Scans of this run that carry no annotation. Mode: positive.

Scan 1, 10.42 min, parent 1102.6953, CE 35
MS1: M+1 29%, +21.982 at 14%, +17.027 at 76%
665.245, 1.00
666.304, 0.76
1084.740, 0.32
1083.702, 0.26
647.325, 0.24
1044.435, 0.20
648.333, 0.20
486.273, 0.18
485.301, 0.16
1043.345, 0.10
607.236, 0.09
892.319, 0.08
608.348, 0.08
339.186, 0.06
504.153, 0.06
745.288, 0.05
372.266, 0.05
891.499, 0.05

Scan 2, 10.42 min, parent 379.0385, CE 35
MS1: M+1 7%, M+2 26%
310.983, 1.00
309.957, 0.32

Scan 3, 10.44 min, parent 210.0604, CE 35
193.017, 1.00
175.053, 0.07

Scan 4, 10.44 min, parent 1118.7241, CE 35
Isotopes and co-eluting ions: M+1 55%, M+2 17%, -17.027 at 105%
625.355, 1.00
485.753, 0.51

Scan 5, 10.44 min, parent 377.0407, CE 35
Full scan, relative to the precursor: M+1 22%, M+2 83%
308.980, 1.00
308.012, 0.28

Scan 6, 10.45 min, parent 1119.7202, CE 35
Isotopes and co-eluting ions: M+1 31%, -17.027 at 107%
939.927, 1.00

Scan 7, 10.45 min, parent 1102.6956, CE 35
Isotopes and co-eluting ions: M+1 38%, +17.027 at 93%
665.245, 1.00
666.251, 0.58
1084.589, 0.28
647.289, 0.27
485.310, 0.19
648.394, 0.16
1083.549, 0.16
1044.501, 0.15
486.305, 0.09
1043.365, 0.08
892.479, 0.08
607.240, 0.08
608.330, 0.07
339.101, 0.06
971.364, 0.06
891.297, 0.06
893.336, 0.05
874.599, 0.05

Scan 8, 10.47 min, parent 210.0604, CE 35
192.895, 1.00
174.918, 0.05

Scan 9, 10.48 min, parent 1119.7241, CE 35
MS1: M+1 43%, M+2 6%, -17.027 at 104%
851.656, 1.00
763.001, 0.52

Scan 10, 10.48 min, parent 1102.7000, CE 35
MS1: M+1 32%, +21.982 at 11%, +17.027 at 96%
665.323, 1.00
666.383, 0.80
1084.551, 0.34
485.365, 0.30
647.348, 0.29
648.340, 0.23
486.349, 0.22
1044.443, 0.18
892.502, 0.15
1043.595, 0.12
891.686, 0.12
1083.599, 0.10
608.386, 0.10
893.224, 0.08
989.497, 0.07
607.378, 0.06
339.343, 0.06
971.601, 0.06

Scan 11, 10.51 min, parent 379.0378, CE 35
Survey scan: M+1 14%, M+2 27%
310.995, 1.00
309.998, 0.30

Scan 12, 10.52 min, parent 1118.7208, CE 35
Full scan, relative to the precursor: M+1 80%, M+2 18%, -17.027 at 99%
718.199, 1.00
586.479, 0.64

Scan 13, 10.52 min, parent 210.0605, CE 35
192.920, 1.00
175.066, 0.06

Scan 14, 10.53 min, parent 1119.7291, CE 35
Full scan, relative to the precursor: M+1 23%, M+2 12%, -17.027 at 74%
1101.354, 1.00

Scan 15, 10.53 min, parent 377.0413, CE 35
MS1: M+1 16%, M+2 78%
308.964, 1.00
308.062, 0.38

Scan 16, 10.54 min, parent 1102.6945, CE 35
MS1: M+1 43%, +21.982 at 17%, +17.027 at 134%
666.341, 1.00
665.237, 0.83
1084.618, 0.49
647.227, 0.29
648.325, 0.26
485.190, 0.24
486.237, 0.24
1044.553, 0.24
1083.826, 0.19
892.463, 0.14
607.188, 0.11
504.292, 0.10
1043.950, 0.08
989.395, 0.08
339.210, 0.07
608.280, 0.07
391.178, 0.07
487.263, 0.07

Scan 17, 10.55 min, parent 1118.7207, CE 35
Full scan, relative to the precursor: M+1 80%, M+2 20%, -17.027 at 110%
1100.494, 1.00
1074.443, 0.43

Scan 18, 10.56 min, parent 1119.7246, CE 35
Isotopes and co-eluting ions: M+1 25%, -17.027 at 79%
828.226, 1.00
910.835, 0.38

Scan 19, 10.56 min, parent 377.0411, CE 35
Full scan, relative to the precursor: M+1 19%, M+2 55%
309.008, 1.00
308.160, 0.44

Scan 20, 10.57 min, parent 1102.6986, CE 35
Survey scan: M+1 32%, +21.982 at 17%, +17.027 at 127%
665.229, 1.00
666.342, 0.98
1084.541, 0.54
648.359, 0.25
647.308, 0.25
1044.229, 0.24
486.260, 0.24
485.323, 0.23
608.356, 0.14
892.336, 0.11
1083.467, 0.10
893.420, 0.09
607.354, 0.08
971.413, 0.07
339.188, 0.06
746.429, 0.06
970.586, 0.05
1074.653, 0.05

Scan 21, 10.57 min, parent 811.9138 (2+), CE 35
736.987, 1.00
680.242, 0.34
681.071, 0.15
1165.521, 0.14
788.405, 0.13
789.029, 0.10
722.820, 0.10
793.697, 0.10
666.232, 0.10
737.968, 0.08
1066.525, 0.06
802.149, 0.06
1222.546, 0.06
1166.533, 0.06
667.082, 0.05
1164.486, 0.05
794.580, 0.04
1065.531, 0.04

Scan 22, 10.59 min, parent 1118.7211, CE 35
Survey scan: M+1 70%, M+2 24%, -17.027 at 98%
1100.737, 1.00
1034.588, 0.73
1007.623, 0.43
666.182, 0.37

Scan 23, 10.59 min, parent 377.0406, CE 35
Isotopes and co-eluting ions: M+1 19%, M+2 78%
308.969, 1.00
307.979, 0.34

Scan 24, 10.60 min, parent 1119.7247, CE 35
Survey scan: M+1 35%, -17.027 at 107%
650.241, 1.00
665.930, 0.99
1091.890, 0.31
1015.996, 0.22

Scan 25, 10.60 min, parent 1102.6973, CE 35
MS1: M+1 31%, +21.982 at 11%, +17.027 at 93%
665.271, 1.00
666.363, 0.70
647.279, 0.32
1084.662, 0.30
485.331, 0.21
648.345, 0.21
486.292, 0.19
1044.501, 0.18
1083.587, 0.16
892.434, 0.15
1043.440, 0.12
339.289, 0.11
607.249, 0.10
971.481, 0.08
608.252, 0.08
891.424, 0.06
745.651, 0.05
893.318, 0.04

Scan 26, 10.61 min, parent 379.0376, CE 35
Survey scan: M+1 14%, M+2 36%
310.932, 1.00
309.972, 0.32

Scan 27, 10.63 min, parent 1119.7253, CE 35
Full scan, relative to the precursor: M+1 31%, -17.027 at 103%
1087.151, 1.00
737.848, 0.40
1101.014, 0.37
1083.832, 0.22

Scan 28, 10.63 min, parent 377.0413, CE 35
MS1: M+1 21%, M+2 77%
308.936, 1.00
307.931, 0.31

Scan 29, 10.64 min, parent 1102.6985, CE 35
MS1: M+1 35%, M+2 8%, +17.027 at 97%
666.389, 1.00
665.173, 0.96
1084.640, 0.54
648.355, 0.34
485.412, 0.31
647.252, 0.29
1044.520, 0.20
486.289, 0.18
1043.700, 0.16
607.349, 0.15
608.399, 0.13
892.500, 0.12
1083.488, 0.11
971.485, 0.10
893.460, 0.09
339.169, 0.08
891.439, 0.06
505.295, 0.06

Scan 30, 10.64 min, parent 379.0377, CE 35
310.945, 1.00
309.967, 0.32

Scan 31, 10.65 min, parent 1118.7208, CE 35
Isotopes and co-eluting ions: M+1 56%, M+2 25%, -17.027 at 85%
668.185, 1.00
650.615, 0.44
500.174, 0.29

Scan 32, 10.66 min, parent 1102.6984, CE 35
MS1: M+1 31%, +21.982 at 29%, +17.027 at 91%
665.231, 1.00
666.307, 0.58
647.262, 0.35
1084.563, 0.30
1083.587, 0.20
485.167, 0.19
486.227, 0.17
1044.406, 0.14
1043.446, 0.14
648.258, 0.12
892.359, 0.12
607.250, 0.10
339.112, 0.08
891.433, 0.06
608.356, 0.05
504.285, 0.05
971.420, 0.04
514.259, 0.04

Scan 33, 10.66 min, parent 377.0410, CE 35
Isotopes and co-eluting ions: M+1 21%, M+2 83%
308.972, 1.00
307.993, 0.29

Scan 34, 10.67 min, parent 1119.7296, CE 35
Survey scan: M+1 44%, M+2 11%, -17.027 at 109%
1020.688, 1.00

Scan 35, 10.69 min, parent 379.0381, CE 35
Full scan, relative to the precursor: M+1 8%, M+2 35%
310.984, 1.00
310.011, 0.38

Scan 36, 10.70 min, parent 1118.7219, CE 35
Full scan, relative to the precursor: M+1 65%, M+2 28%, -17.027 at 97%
1021.592, 1.00

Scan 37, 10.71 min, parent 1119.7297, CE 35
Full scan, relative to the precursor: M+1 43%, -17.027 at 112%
1038.089, 1.00
880.687, 0.78
1092.402, 0.69
1076.171, 0.44
669.227, 0.41

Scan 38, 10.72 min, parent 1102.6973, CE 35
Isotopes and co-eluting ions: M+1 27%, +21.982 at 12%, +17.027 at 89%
666.354, 1.00
665.290, 0.98
1084.725, 0.41
648.347, 0.34
647.343, 0.27
486.233, 0.24
485.335, 0.24
1043.904, 0.20
892.292, 0.15
1044.534, 0.14
1083.740, 0.13
971.387, 0.11
607.295, 0.10
893.411, 0.08
608.341, 0.07
633.319, 0.07
504.382, 0.06
339.308, 0.05

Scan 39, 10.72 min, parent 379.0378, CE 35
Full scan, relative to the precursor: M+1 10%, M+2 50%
311.033, 1.00
309.988, 0.32

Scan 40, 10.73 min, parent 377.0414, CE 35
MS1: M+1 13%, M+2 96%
309.026, 1.00
308.015, 0.30

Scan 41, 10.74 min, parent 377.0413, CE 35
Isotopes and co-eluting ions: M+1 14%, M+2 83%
308.942, 1.00
307.989, 0.31

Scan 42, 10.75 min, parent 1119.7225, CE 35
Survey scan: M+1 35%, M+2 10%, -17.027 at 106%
1087.575, 1.00

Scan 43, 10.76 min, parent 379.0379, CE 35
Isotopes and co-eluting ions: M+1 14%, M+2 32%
310.956, 1.00
309.995, 0.32

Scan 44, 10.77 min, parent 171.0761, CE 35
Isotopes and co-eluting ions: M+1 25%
89.121, 1.00
153.034, 0.51
130.043, 0.08
139.124, 0.07
154.013, 0.04
129.135, 0.04
143.124, 0.03
141.140, 0.02
111.108, 0.02
125.088, 0.02

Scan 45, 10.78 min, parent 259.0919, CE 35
130.067, 1.00

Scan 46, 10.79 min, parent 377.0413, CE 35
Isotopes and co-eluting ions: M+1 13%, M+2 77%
309.037, 1.00
307.991, 0.30

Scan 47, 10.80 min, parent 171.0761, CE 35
153.148, 1.00
143.153, 0.08
139.005, 0.07
130.105, 0.07
135.143, 0.05
154.191, 0.03
111.052, 0.03

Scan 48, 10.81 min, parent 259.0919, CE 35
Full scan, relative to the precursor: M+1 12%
130.088, 1.00

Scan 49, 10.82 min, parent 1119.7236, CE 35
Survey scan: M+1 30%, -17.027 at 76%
909.362, 1.00

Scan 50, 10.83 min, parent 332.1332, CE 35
314.165, 1.00
170.150, 0.08
152.156, 0.06

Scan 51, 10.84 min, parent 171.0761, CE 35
153.076, 1.00
139.155, 0.13
130.102, 0.08
154.046, 0.07
125.108, 0.07
143.179, 0.06
111.136, 0.03
113.113, 0.03
141.033, 0.03

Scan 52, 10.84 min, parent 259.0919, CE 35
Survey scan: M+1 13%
130.115, 1.00

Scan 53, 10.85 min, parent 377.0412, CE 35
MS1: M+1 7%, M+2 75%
309.004, 1.00
308.000, 0.31

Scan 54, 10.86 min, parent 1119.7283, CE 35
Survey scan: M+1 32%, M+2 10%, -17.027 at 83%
602.332, 1.00
910.589, 0.39
1009.798, 0.19

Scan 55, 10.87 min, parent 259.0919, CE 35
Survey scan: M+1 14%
130.077, 1.00

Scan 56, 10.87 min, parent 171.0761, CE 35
153.101, 1.00
72.063, 0.20
139.112, 0.11
125.074, 0.09
130.087, 0.06
135.174, 0.06
154.166, 0.05
150.044, 0.04
143.183, 0.03
98.940, 0.03
97.085, 0.03
115.077, 0.02

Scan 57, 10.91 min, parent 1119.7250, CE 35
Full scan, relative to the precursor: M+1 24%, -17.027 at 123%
1101.640, 1.00

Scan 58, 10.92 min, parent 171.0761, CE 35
153.072, 1.00
72.022, 0.25
142.970, 0.10
124.986, 0.07
135.161, 0.07
130.114, 0.06
154.100, 0.06
111.072, 0.03

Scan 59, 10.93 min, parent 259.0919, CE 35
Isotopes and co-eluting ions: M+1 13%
130.076, 1.00

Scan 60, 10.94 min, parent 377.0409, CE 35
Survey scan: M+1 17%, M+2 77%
308.971, 1.00
307.987, 0.29

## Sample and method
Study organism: Brassica oleracea var. capitata
Instrument: LTQ-FT (Thermo Fisher Scientific)
Sample: tissue: leaf; cultivar: Kanroku; organism: Brassica oleracea var. capitata
Title: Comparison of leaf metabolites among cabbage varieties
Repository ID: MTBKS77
